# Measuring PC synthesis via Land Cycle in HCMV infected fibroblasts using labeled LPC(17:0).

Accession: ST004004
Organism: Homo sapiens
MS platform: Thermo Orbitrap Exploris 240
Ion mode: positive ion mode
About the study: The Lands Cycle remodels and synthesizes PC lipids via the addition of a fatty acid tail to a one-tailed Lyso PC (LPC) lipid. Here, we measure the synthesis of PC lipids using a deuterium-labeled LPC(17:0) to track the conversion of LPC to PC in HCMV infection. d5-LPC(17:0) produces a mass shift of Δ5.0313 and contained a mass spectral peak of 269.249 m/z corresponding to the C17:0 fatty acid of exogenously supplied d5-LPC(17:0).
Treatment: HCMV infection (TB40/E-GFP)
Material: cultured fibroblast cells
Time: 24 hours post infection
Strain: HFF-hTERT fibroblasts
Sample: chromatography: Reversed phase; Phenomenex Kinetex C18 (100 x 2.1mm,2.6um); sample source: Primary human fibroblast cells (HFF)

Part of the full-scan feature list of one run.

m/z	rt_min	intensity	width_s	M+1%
704.5148	12.67	9.2e4	10	-
713.6200	12.67	9.0e4	5	-
573.4399	12.67	8.9e4	14	-
922.8207	12.67	6.5e4	5	-
921.7865	12.69	2.8e5	11	75
792.7564	12.69	1.0e5	7	-
996.8939	12.69	7.2e4	4	-
811.7569	12.69	6.1e4	13	-
1038.9412	12.70	3.5e5	9	89
751.6354	12.70	2.3e5	7	55
959.8026	12.70	1.8e5	9	59
746.6804	12.71	5.0e5	6	60
925.7604	12.71	3.2e5	8	66
830.7738	12.71	3.1e5	5	65
691.5783	12.71	2.3e5	5	54
1004.8626	12.71	1.3e5	11	-
1320.1335	12.71	8.9e4	16	-
488.3370	12.71	6.2e4	4	-
975.9131	12.73	6.3e5	7	-
946.8787	12.73	6.3e5	6	68
1328.2211	12.73	4.6e5	3	94
740.7273	12.73	2.2e5	4	55
1323.2657	12.73	1.9e5	3	108
712.6958	12.73	1.6e5	4	-
993.9569	12.73	1.1e5	7	77
932.8987	12.73	9.7e4	6	-
1083.0407	12.73	7.3e4	4	95
1524.3875	12.74	3.5e5	3	99
810.7899	12.74	2.6e5	4	-
941.9254	12.74	2.3e5	5	64
894.8834	12.74	2.2e5	5	69
848.8054	12.74	1.4e5	5	54
913.8939	12.74	1.4e5	5	59
815.7456	12.74	1.3e5	4	-
605.5501	12.74	9.4e4	16	-
993.8663	12.74	7.7e4	9	-
977.7744	12.74	6.7e4	4	-
1088.9582	12.74	6.7e4	6	-
579.5344	12.75	5.3e5	5	43
939.7582	12.75	2.8e5	4	55
898.8199	12.75	1.6e5	4	52
1716.6032	12.75	1.5e5	3	-
956.7488	12.75	1.3e5	4	-
517.4465	12.75	1.3e5	40	-
929.7292	12.75	1.2e5	3	-
1354.2367	12.75	1.2e5	3	77
1247.9606	12.75	9.8e4	4	-
565.5189	12.75	9.4e4	5	-
1005.8660	12.75	8.8e4	12	-
415.2115	12.75	7.4e4	58	-
1720.5560	12.77	1.4e5	3	-
593.5502	12.77	6.6e4	7	-
277.1797	12.77	6.2e4	67	-
1030.8786	12.77	5.8e4	8	-
371.3155	12.77	5.5e4	68	-
717.5940	12.78	2.8e5	5	57
766.7426	12.78	2.5e5	5	53
1550.4040	12.78	1.9e5	4	140
723.6754	12.78	1.0e5	3	-
992.8626	12.78	9.2e4	8	-
752.7271	12.78	7.4e4	7	-
895.7564	12.78	6.5e4	102	-
532.4477	12.78	6.1e4	16	-
1380.2520	12.80	2.1e5	4	110
738.7116	12.80	2.1e5	5	53
778.7426	12.80	7.1e4	3	-
860.8052	12.80	5.9e4	4	-
1026.9409	12.81	4.2e5	7	65
936.8055	12.81	2.4e5	13	-
947.8024	12.81	2.2e5	7	70
734.6803	12.81	1.9e5	5	47
818.7739	12.81	1.2e5	3	-
739.6358	12.81	1.1e5	3	-
897.8624	12.82	6.1e5	5	69
980.8629	12.82	3.6e5	16	79
836.8053	12.82	3.6e5	7	70
981.9566	12.82	3.4e5	5	68
920.8988	12.82	3.1e5	7	64
841.7606	12.82	2.2e5	7	42
910.8201	12.82	2.1e5	6	72
994.9147	12.82	1.2e5	5	62
951.7765	12.82	8.0e4	10	74
967.9407	12.82	7.1e4	5	65
660.6136	12.82	7.1e4	45	-
503.4136	12.82	5.5e4	25	-
934.8780	12.84	6.3e5	6	74
913.7603	12.84	3.6e5	6	60
772.6957	12.84	3.5e5	4	52
778.6544	12.84	1.4e5	4	-
1064.9564	12.84	1.1e5	10	89
777.6510	12.84	1.0e5	4	-
985.8178	12.84	7.5e4	8	-
856.7893	12.85	1.6e5	5	74
906.8833	12.86	9.0e4	9	52
760.5844	12.86	6.4e4	8	-
946.9147	12.88	1.7e5	7	67
867.7765	12.88	1.2e5	5	74
862.8210	12.89	2.0e5	7	59
981.2765	12.89	7.2e4	4	92
727.6358	12.90	5.9e5	5	48
743.6097	12.90	8.7e4	4	-
939.7760	12.90	8.2e4	7	54
1097.0563	12.90	7.4e4	5	92
806.7740	12.92	5.5e5	6	64
935.8023	12.92	3.3e5	14	-
923.8022	12.92	3.0e5	7	69
968.8629	12.92	2.1e5	12	80
1052.9566	12.92	9.7e4	10	78
792.7583	12.92	9.4e4	5	54
937.8092	12.92	9.4e4	12	-
764.7276	12.92	7.4e4	6	-
1345.1464	12.93	1.7e5	24	91
866.8520	12.93	9.0e4	4	-
1429.2405	12.93	7.4e4	21	98
956.9444	12.93	6.4e4	3	-
848.8046	12.93	6.2e4	3	-
824.8057	12.95	6.7e5	5	60
908.8989	12.95	6.0e5	5	63
885.8626	12.95	5.2e5	5	58
969.9567	12.95	3.4e5	5	76
829.7609	12.95	3.4e5	5	60
890.8176	12.95	2.0e5	5	-
912.8360	12.95	1.5e5	5	79
551.5398	12.95	1.4e5	5	-
894.8836	12.95	1.4e5	5	69
996.9303	12.95	1.0e5	5	82
932.8979	12.95	9.2e4	5	49
917.7918	12.95	8.6e4	4	-
1350.1024	12.95	5.7e4	16	77
447.3469	12.95	5.6e4	12	-
901.7606	12.96	4.4e5	5	66
689.6201	12.96	1.6e5	8	55
953.7742	12.96	1.0e5	4	-
593.5502	12.96	9.9e4	5	-
798.7110	12.96	7.5e4	3	-
768.7584	12.96	7.3e4	8	-
1262.9803	12.96	6.0e4	3	-
1040.9567	12.97	3.9e5	9	87
1006.8783	12.97	1.1e5	10	82
998.9097	12.97	6.2e4	9	83
961.8182	12.99	1.7e5	9	88
766.5800	13.00	5.9e4	66	-
934.9145	13.01	6.3e5	6	57
850.8210	13.01	5.9e5	6	61
855.7763	13.01	3.3e5	6	56
911.8780	13.01	1.8e5	5	79
1347.1594	13.01	1.6e5	18	67
715.6359	13.01	1.4e5	5	56
920.8990	13.01	1.3e5	7	59
710.6804	13.01	1.1e5	6	48
794.7742	13.01	9.1e4	5	76
995.8822	13.01	6.3e4	9	-
577.5553	13.01	5.7e4	4	-
976.9256	13.03	5.0e5	7	65
948.8944	13.03	3.2e5	7	68
995.9724	13.03	1.1e5	6	70
892.8678	13.03	7.5e4	5	66
924.8366	13.03	7.5e4	6	-
1431.2530	13.03	6.8e4	17	77
927.7762	13.04	1.6e5	7	77
818.7741	13.06	2.0e5	5	73
769.6250	13.06	2.0e5	5	53
790.7427	13.06	1.6e5	5	60
775.7062	13.06	1.1e5	3	47
994.8783	13.06	9.6e4	10	-
804.7584	13.06	6.8e4	3	-
987.8338	13.06	5.8e4	10	-
1018.2860	13.07	8.1e4	3	103
982.8789	13.08	3.9e5	14	80
1066.9730	13.08	1.7e5	7	65
876.8362	13.10	1.1e5	7	67
888.8366	13.10	6.9e4	14	-
953.7927	13.10	6.7e4	7	66
937.8181	13.11	3.0e5	7	65
974.9104	13.11	1.3e5	10	-
944.8629	13.12	6.5e5	9	76
1028.9569	13.12	4.2e5	7	79
949.8183	13.12	1.9e5	7	64
960.9295	13.12	9.1e4	6	-
821.7942	13.14	1.0e5	4	-
843.7764	13.15	5.8e5	5	64
908.8990	13.15	2.3e5	5	80
565.5553	13.15	1.7e5	5	50
899.8781	13.15	1.4e5	5	47
880.8678	13.15	1.4e5	5	52
968.8423	13.15	1.2e5	9	83
551.5397	13.15	1.2e5	5	-
983.9725	13.15	8.9e4	4	-
1052.9357	13.15	8.1e4	5	76
926.8522	13.15	6.5e4	7	-
899.8028	13.17	4.7e5	4	-
774.7114	13.17	3.4e5	5	54
970.8786	13.17	3.2e5	7	65
1054.9726	13.17	1.6e5	7	72
915.7761	13.17	1.0e5	4	64
859.7504	13.17	8.3e4	4	47
975.8340	13.17	6.7e4	7	71
880.7432	13.17	5.7e4	76	-
858.8050	13.18	2.1e5	6	73
779.6668	13.18	1.6e5	6	71
